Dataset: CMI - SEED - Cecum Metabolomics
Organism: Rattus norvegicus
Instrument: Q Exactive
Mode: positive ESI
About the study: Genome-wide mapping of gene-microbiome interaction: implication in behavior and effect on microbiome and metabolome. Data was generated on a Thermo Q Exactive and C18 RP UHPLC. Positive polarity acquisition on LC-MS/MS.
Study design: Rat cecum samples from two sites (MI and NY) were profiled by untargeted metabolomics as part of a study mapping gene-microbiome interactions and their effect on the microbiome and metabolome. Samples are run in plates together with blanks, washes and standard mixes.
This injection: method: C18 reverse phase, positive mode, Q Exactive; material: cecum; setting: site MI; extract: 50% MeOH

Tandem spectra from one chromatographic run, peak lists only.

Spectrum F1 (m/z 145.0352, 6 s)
```text
60.067(1.2)
60.987(1.1)
62.930(1.3)
78.997(2.0)
84.960(19.3)
85.963(1.5)
97.008(9.7)
100.926(1.5)
102.971(2.3)
103.130(1.3)
104.008(1.4)
120.012(1.1)
120.023(1.3)
121.966(15.2)
122.019(100.0)
126.955(2.2)
132.011(1.3)
```

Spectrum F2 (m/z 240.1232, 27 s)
```text
55.055(18.2)
58.066(16.3)
70.065(12.7)
72.081(5.8)
81.033(4.5)
83.049(3.6)
84.045(3.5)
84.081(24.5)
96.081(3.4)
101.060(23.3)
102.091(11.3)
110.060(4.6)
113.107(5.0)
114.067(6.3)
121.065(3.2)
122.060(20.7)
123.092(6.6)
126.092(3.3)
129.102(4.3)
130.086(3.6)
139.086(5.3)
140.034(14.2)
140.071(27.8)
154.086(3.8)
167.070(5.3)
181.097(4.4)
194.082(4.7)
195.113(3.4)
196.181(3.6)
222.041(3.3)
222.076(5.0)
222.112(36.4)
223.109(12.7)
223.144(11.8)
224.090(4.2)
240.122(100.0)
```

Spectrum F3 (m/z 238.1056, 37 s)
```text
58.066(3.2)
72.081(2.9)
84.081(3.8)
101.060(4.0)
120.081(3.2)
137.108(3.4)
153.008(3.0)
192.066(3.6)
238.105(100.0)
```

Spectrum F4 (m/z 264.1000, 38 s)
```text
55.055(8.6)
63.053(6.3)
75.954(6.0)
182.129(100.0)
216.145(7.1)
236.021(6.5)
246.733(7.6)
264.103(20.6)
```

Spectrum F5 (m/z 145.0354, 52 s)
```text
72.081(3.6)
78.997(2.0)
84.960(16.3)
97.008(7.9)
102.970(1.9)
104.008(2.3)
112.112(1.2)
118.065(21.1)
121.966(12.3)
122.019(100.0)
126.955(1.5)
```

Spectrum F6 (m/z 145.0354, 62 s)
```text
56.965(1.1)
62.929(1.5)
78.997(1.9)
84.960(16.5)
97.008(7.1)
98.060(2.5)
102.970(1.2)
104.009(2.6)
117.936(1.2)
118.065(7.5)
121.966(12.8)
122.019(100.0)
126.955(1.4)
```

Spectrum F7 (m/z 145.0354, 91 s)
```text
60.987(1.2)
62.929(1.5)
78.997(2.1)
84.960(17.0)
97.008(8.8)
102.971(1.7)
104.009(3.6)
117.070(1.2)
121.966(8.6)
122.019(100.0)
126.956(1.2)
```

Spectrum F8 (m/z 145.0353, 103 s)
```text
62.929(1.3)
78.997(1.9)
84.960(12.5)
97.007(9.9)
102.970(1.3)
104.008(4.0)
121.966(10.4)
122.019(100.0)
123.023(1.2)
```

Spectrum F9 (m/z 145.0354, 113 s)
```text
62.930(1.5)
78.997(1.2)
84.960(13.7)
97.008(8.3)
102.971(1.9)
104.009(4.1)
121.966(12.0)
122.019(100.0)
123.023(1.2)
145.036(1.0)
```

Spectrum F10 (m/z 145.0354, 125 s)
```text
62.930(1.6)
78.997(1.7)
84.960(12.6)
97.008(8.0)
102.971(1.3)
103.956(1.1)
104.009(3.6)
108.890(1.0)
118.065(1.1)
121.966(16.3)
122.019(100.0)
145.036(1.1)
```

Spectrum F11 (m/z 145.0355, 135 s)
```text
62.929(1.8)
78.997(2.9)
84.960(9.0)
97.008(7.5)
102.970(1.2)
103.956(1.7)
104.009(3.8)
117.070(1.0)
118.065(1.3)
120.024(1.0)
121.966(17.6)
122.019(100.0)
128.050(5.2)
```

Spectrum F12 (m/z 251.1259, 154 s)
```text
55.055(6.7)
101.060(8.5)
150.128(9.0)
251.125(100.0)
```

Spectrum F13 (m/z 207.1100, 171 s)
```text
68.072(4.1)
84.960(40.3)
108.081(5.0)
165.102(100.0)
207.113(60.9)
```

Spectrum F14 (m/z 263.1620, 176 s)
```text
70.066(19.7)
240.061(6.1)
263.163(100.0)
```

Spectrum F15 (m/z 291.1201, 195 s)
```text
53.948(5.1)
55.055(8.4)
58.976(4.9)
83.086(7.3)
93.975(4.7)
113.117(5.3)
126.091(9.4)
291.119(100.0)
```

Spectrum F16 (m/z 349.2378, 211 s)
```text
55.061(4.2)
67.055(4.2)
80.919(3.7)
81.070(22.8)
82.891(3.5)
84.081(4.9)
93.070(6.1)
95.086(18.6)
105.070(17.7)
107.086(17.9)
109.101(4.1)
119.086(6.3)
131.085(6.4)
133.101(8.2)
135.081(5.8)
145.101(19.3)
147.117(8.5)
159.116(13.9)
163.112(5.2)
171.118(6.9)
173.133(7.9)
189.126(5.2)
230.154(7.1)
265.194(4.1)
277.195(4.8)
295.207(6.2)
313.217(9.4)
325.232(4.9)
331.226(5.9)
349.240(100.0)
```

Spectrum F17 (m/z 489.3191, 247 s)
```text
60.014(5.2)
83.050(8.6)
95.086(10.7)
107.086(7.9)
119.086(12.5)
121.101(7.2)
133.101(6.9)
159.117(10.0)
171.117(8.6)
173.133(12.1)
175.148(10.1)
185.134(11.6)
201.165(8.4)
233.154(11.8)
339.665(6.5)
356.839(7.3)
366.126(6.3)
407.299(7.3)
455.960(8.6)
489.318(100.0)
```

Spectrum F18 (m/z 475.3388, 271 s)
```text
52.924(2.3)
161.132(3.5)
293.883(3.5)
387.174(3.1)
433.281(16.4)
469.089(3.3)
475.342(100.0)
```

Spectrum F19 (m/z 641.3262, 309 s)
```text
96.901(1.1)
212.066(41.6)
213.072(1.2)
224.066(100.0)
225.070(5.5)
315.168(18.7)
316.175(1.5)
337.150(60.3)
338.154(6.4)
349.150(10.9)
368.221(1.2)
641.330(1.6)
```

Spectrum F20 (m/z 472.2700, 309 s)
```text
62.066(3.3)
80.948(62.2)
95.086(3.9)
109.101(4.1)
149.097(4.3)
173.132(6.8)
413.235(7.6)
431.244(94.3)
431.290(4.3)
432.251(17.5)
449.258(100.0)
450.263(15.9)
```

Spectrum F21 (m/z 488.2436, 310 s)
```text
396.163(6.2)
411.197(46.9)
429.209(60.6)
447.220(100.0)
448.222(9.1)
464.421(6.2)
```

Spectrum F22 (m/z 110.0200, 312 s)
```text
67.055(14.2)
68.058(1.1)
69.070(1.1)
72.937(1.6)
77.999(14.4)
81.070(3.3)
87.004(100.0)
88.004(4.0)
90.947(2.7)
96.009(9.7)
```

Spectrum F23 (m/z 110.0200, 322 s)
```text
55.055(2.6)
67.055(11.7)
72.937(4.0)
77.999(16.2)
81.070(4.9)
87.004(100.0)
88.004(3.4)
90.948(1.5)
96.009(9.5)
```

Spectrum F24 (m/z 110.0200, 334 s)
```text
67.054(9.3)
72.937(3.7)
77.999(11.7)
81.070(1.2)
86.007(1.4)
87.004(100.0)
88.004(3.5)
90.947(1.4)
96.009(9.6)
```

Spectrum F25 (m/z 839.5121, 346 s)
```text
96.095(5.0)
103.041(5.1)
409.181(22.1)
411.198(100.0)
412.199(11.6)
427.194(7.3)
429.209(90.7)
```

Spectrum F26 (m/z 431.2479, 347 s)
```text
62.073(5.5)
93.128(6.4)
259.187(6.2)
395.229(9.1)
413.236(85.9)
414.238(8.8)
431.247(100.0)
```

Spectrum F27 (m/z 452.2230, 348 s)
```text
50.041(3.9)
89.089(4.2)
105.070(5.9)
311.257(8.4)
335.146(11.2)
411.198(65.1)
412.204(6.7)
429.209(100.0)
430.211(8.2)
```

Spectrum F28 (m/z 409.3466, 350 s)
```text
69.070(15.2)
81.070(46.4)
93.070(24.8)
95.086(100.0)
105.070(29.5)
107.085(64.2)
109.101(65.9)
119.085(49.6)
121.101(62.0)
123.117(24.2)
133.101(53.6)
135.117(48.2)
145.101(41.0)
147.117(62.6)
149.133(56.3)
157.102(11.0)
159.117(41.1)
161.132(41.5)
163.148(27.8)
171.117(8.6)
173.133(40.1)
175.148(53.8)
177.164(35.4)
187.148(32.8)
189.164(45.8)
190.167(10.9)
191.179(10.0)
199.148(11.8)
201.163(50.8)
203.180(33.6)
205.158(9.3)
215.179(14.0)
227.178(9.0)
355.263(12.4)
356.267(9.8)
391.298(8.6)
```

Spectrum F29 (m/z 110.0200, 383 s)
```text
55.055(1.1)
67.055(11.1)
69.045(1.6)
72.937(4.8)
77.999(8.4)
81.070(1.6)
83.060(1.1)
86.006(1.5)
87.004(100.0)
88.005(1.1)
90.948(1.6)
96.009(8.2)
97.010(1.1)
```

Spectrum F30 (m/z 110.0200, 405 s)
```text
67.055(11.1)
69.045(1.1)
72.937(3.8)
77.999(10.3)
81.070(4.0)
87.004(100.0)
88.004(2.1)
90.948(2.2)
93.044(1.4)
96.009(10.7)
```

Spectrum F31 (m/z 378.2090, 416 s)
```text
53.003(5.3)
326.967(7.7)
333.152(12.6)
335.167(46.4)
337.182(100.0)
355.193(42.2)
```

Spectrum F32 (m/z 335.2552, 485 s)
```text
75.939(4.8)
96.119(7.7)
103.011(5.4)
120.131(6.5)
259.285(6.7)
290.875(6.7)
308.738(6.3)
335.255(100.0)
```

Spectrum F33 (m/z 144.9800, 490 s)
```text
62.929(17.7)
103.956(12.4)
121.966(100.0)
122.970(1.2)
144.982(4.1)
```

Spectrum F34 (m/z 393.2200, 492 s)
```text
56.027(5.6)
82.921(5.9)
154.003(6.8)
210.868(7.7)
309.151(30.3)
311.168(8.4)
327.162(11.9)
329.177(100.0)
330.183(9.4)
347.188(28.3)
```

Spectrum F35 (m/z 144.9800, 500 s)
```text
62.929(20.5)
103.956(13.9)
121.966(100.0)
122.970(1.1)
144.982(4.5)
```

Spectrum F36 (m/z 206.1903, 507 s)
```text
80.948(3.8)
113.964(21.2)
114.966(7.6)
115.964(100.0)
116.053(2.5)
131.974(8.3)
132.976(2.5)
133.974(26.1)
156.991(2.2)
162.169(1.8)
165.114(2.8)
165.992(7.6)
184.002(14.9)
206.191(74.0)
```

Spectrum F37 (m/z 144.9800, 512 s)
```text
62.929(18.7)
103.956(13.8)
121.966(100.0)
122.970(1.4)
144.982(3.8)
```

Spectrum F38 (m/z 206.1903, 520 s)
```text
80.948(2.2)
113.964(20.3)
114.967(6.1)
115.964(100.0)
116.053(2.4)
116.972(2.8)
131.974(6.0)
133.975(31.2)
134.009(1.9)
156.990(1.8)
165.113(2.5)
165.991(6.0)
167.980(1.4)
184.002(14.2)
202.197(1.5)
206.190(88.3)
```

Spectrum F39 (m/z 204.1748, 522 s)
```text
72.937(7.9)
90.948(1.0)
112.966(4.8)
113.964(100.0)
131.974(36.2)
154.990(7.9)
204.175(24.8)
```

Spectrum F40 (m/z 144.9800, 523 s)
```text
62.929(20.6)
103.956(13.1)
121.966(100.0)
122.970(1.3)
131.962(1.0)
144.982(3.8)
```
